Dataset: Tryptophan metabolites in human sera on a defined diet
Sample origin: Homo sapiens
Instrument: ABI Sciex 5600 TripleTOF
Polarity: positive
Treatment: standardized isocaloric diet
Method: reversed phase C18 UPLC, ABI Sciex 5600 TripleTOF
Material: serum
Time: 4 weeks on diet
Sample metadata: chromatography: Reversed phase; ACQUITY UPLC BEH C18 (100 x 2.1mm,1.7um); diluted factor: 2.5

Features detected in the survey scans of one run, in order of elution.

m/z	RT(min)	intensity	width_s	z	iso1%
169.213	2.23	2.5e2	9	-	-
279.124	2.23	2.4e2	14	-	-
202.018	2.23	2.4e2	14	-	-
126.066	2.23	2.4e2	16	-	-
206.999	2.23	2.3e2	7	-	-
369.394	2.23	2.2e2	14	-	-
466.497	2.23	2.2e2	21	-	-
271.296	2.23	2.2e2	11	-	-
249.213	2.23	2.0e2	9	-	-
113.117	2.23	1.9e2	11	-	-
153.141	2.23	1.8e2	16	-	-
177.073	2.23	1.7e2	23	-	-
249.082	2.23	1.6e2	18	-	-
90.952	2.23	1.5e2	14	-	-
170.099	2.23	1.5e2	21	-	-
115.095	2.23	1.5e2	16	-	-
239.263	2.23	1.5e2	9	-	-
137.074	2.23	1.4e2	25	-	-
101.973	2.23	1.3e2	18	-	-
327.118	2.23	1.3e2	14	-	-
367.340	2.23	1.3e2	9	-	-
197.113	2.23	1.2e2	23	-	-
182.082	2.23	1.2e2	11	-	-
156.116	2.23	1.1e2	23	-	-
139.124	2.23	1.0e2	62	-	-
179.125	2.23	9.7e1	53	-	-
123.091	2.23	9.7e1	16	-	-
171.102	2.23	9.5e1	14	-	-
100.047	2.23	9.5e1	18	-	-
85.108	2.23	9.4e1	11	-	-
114.101	2.23	9.3e1	39	-	-
159.127	2.23	9.2e1	14	-	-
138.067	2.23	8.5e1	23	-	-
95.057	2.23	8.5e1	9	-	-
157.113	2.23	7.3e1	21	-	-
140.975	2.23	6.9e1	16	-	-
100.940	2.23	6.6e1	41	-	-
152.085	2.23	6.3e1	48	-	-
187.977	2.23	6.0e1	16	-	-
102.021	2.23	5.9e1	28	-	-
87.950	2.23	4.8e1	18	-	-
99.087	2.23	4.5e1	32	-	-
165.584	2.26	4.7e2	9	-	-
91.061	2.26	4.7e2	11	-	-
79.060	2.26	4.6e2	9	-	-
77.044	2.26	4.0e2	14	-	-
93.077	2.26	3.4e2	11	-	-
102.055	2.26	2.3e2	7	-	-
77.019	2.26	1.8e2	7	-	-
118.075	2.26	1.7e2	11	-	-
105.078	2.26	1.6e2	11	-	-
250.066	2.30	8.1e1	16	-	-
297.112	2.34	6.6e1	16	-	-
186.130	2.42	5.8e1	39	-	-
279.164	2.46	2.8e2	12	-	-
86.103	2.46	1.9e2	9	-	-
101.068	2.46	1.6e2	14	-	-
271.291	2.46	1.3e2	34	-	-
224.093	2.46	1.2e2	25	-	-
250.064	2.46	1.1e2	18	-	-
172.150	2.46	9.7e1	32	-	-
215.041	2.46	7.4e1	14	-	-
210.952	2.46	7.3e1	28	-	-
139.088	2.49	1.2e2	11	-	-
230.126	2.49	1.2e2	18	-	-
199.191	2.49	6.4e1	39	-	-
176.945	2.49	5.1e1	16	-	-
156.081	2.49	4.8e1	11	-	-
262.067	2.53	3.9e2	16	-	-
158.133	2.57	1.4e2	14	-	-
153.069	2.57	1.1e2	23	-	-
275.918	2.57	1.1e2	34	-	-
211.080	2.57	1.0e2	14	-	-
258.916	2.57	9.9e1	28	-	-
239.186	2.57	9.5e1	21	-	-
222.135	2.57	9.4e1	23	-	-
171.096	2.57	9.2e1	30	-	-
369.359	2.57	8.9e1	16	-	-
216.056	2.57	8.8e1	16	-	-
270.309	2.57	8.7e1	16	-	-
354.363	2.57	8.4e1	23	-	-
152.081	2.57	7.7e1	21	-	-
135.129	2.57	6.0e1	90	-	-
160.058	2.57	5.2e1	21	-	-
135.092	2.57	4.8e1	48	-	-
186.169	2.57	3.7e1	14	-	-
145.943	2.61	5.4e2	32	1	14
136.074	2.61	4.1e2	37	-	-
143.972	2.61	3.5e2	37	1	18
99.977	2.61	2.6e2	34	-	-
173.096	2.61	1.7e2	23	-	-
341.134	2.61	1.2e2	23	-	-
143.091	2.61	8.5e1	14	-	-
297.119	2.61	7.6e1	21	-	-
274.045	2.61	7.2e1	18	-	-
103.965	2.61	6.0e1	28	-	-
187.974	2.61	5.7e1	14	-	-
111.090	2.61	5.2e1	28	-	-
118.950	2.61	4.3e1	21	-	-
82.020	2.61	4.0e1	28	-	-
80.030	2.61	3.8e1	18	-	-
185.100	2.65	4.9e2	9	-	-
243.111	2.65	4.3e2	9	-	-
391.330	2.65	3.6e2	11	-	-
371.144	2.65	3.4e2	41	-	-
118.133	2.65	2.5e2	11	-	-
157.100	2.65	2.3e2	14	-	-
114.981	2.65	2.2e2	39	-	-
293.886	2.65	2.1e2	9	-	-
236.965	2.65	2.1e2	28	-	-
84.966	2.65	2.0e2	28	-	-
142.100	2.65	1.9e2	11	-	-
167.934	2.65	1.8e2	23	-	-
211.128	2.65	1.8e2	18	-	-
372.147	2.65	1.6e2	11	-	-
187.078	2.65	1.6e2	64	-	-
128.078	2.65	1.6e2	23	-	-
358.241	2.65	1.6e2	23	-	-
156.980	2.65	1.6e2	21	-	-
239.115	2.65	1.5e2	28	-	-
110.019	2.65	1.5e2	23	-	-
268.131	2.65	1.5e2	11	-	-
142.977	2.65	1.4e2	14	-	-
153.142	2.65	1.4e2	18	-	-
234.117	2.65	1.4e2	28	-	-
175.132	2.65	1.3e2	11	-	-
215.148	2.65	1.2e2	14	-	-
144.079	2.65	1.2e2	23	-	-
258.911	2.65	1.2e2	18	-	-
282.311	2.65	1.2e2	14	-	-
278.251	2.65	1.2e2	16	-	-
217.882	2.65	1.2e2	14	-	-
158.096	2.65	1.2e2	21	-	-
202.971	2.65	1.1e2	37	-	-
241.911	2.65	1.1e2	23	-	-
98.069	2.65	1.1e2	9	-	-
262.886	2.65	1.1e2	21	-	-
111.973	2.65	1.1e2	14	-	-
127.160	2.65	1.1e2	18	-	-
367.341	2.65	1.0e2	16	-	-
224.088	2.65	9.3e1	16	-	-
303.917	2.65	9.3e1	18	-	-
88.082	2.65	9.2e1	18	-	-
171.014	2.65	8.7e1	9	-	-
116.985	2.65	8.7e1	14	-	-
163.957	2.65	8.6e1	34	-	-
151.125	2.65	8.2e1	62	-	-
121.076	2.65	7.9e1	11	-	-
95.057	2.65	7.8e1	44	-	-
370.395	2.65	6.8e1	9	-	-
108.054	2.65	6.5e1	34	-	-
135.939	2.65	6.2e1	21	-	-
166.066	2.65	5.6e1	16	-	-
83.066	2.65	5.3e1	28	-	-
153.105	2.65	5.1e1	14	-	-
207.194	2.65	5.1e1	16	-	-
83.055	2.65	4.9e1	39	-	-
109.085	2.65	4.3e1	18	-	-
116.114	2.65	3.8e1	21	-	-
148.053	2.65	3.4e1	14	-	-
126.979	2.69	1.6e2	28	-	-
195.139	2.69	9.2e1	25	-	-
247.920	2.69	5.3e1	25	-	-
69.018	2.69	5.2e1	23	-	-
83.946	2.69	3.7e1	23	-	-
126.973	2.72	1.4e2	18	-	-
158.018	2.72	8.9e1	25	-	-
180.083	2.72	7.6e1	23	-	-
139.050	2.72	6.9e1	32	-	-
85.948	2.72	4.4e1	44	-	-
137.146	2.72	4.2e1	28	-	-
55.937	2.76	1.7e2	41	-	-
75.050	2.76	5.2e1	28	-	-
102.063	2.76	4.4e1	37	-	-
101.973	2.80	2.4e2	14	-	-
202.164	2.80	2.4e2	11	-	-
128.981	2.80	2.2e2	23	-	-
335.163	2.80	2.1e2	23	-	-
154.980	2.80	2.1e2	18	-	-
94.973	2.80	2.0e2	28	-	-
281.081	2.80	2.0e2	14	-	-
200.095	2.80	1.9e2	14	-	-
384.343	2.80	1.9e2	11	-	-
193.142	2.80	1.7e2	23	-	-
226.283	2.80	1.7e2	9	-	-
192.050	2.80	1.6e2	23	-	-
279.188	2.80	1.6e2	18	-	-
351.340	2.80	1.4e2	18	-	-
237.172	2.80	1.4e2	14	-	-
180.123	2.80	1.2e2	9	-	-
195.143	2.80	1.1e2	23	-	-
239.263	2.80	1.0e2	28	-	-
395.376	2.80	1.0e2	14	-	-
172.114	2.80	1.0e2	11	-	-
109.074	2.80	1.0e2	14	-	-
253.206	2.80	9.9e1	18	-	-
128.045	2.80	9.9e1	25	-	-
218.956	2.80	9.8e1	21	-	-
171.119	2.80	9.6e1	14	-	-
165.107	2.80	9.4e1	28	-	-
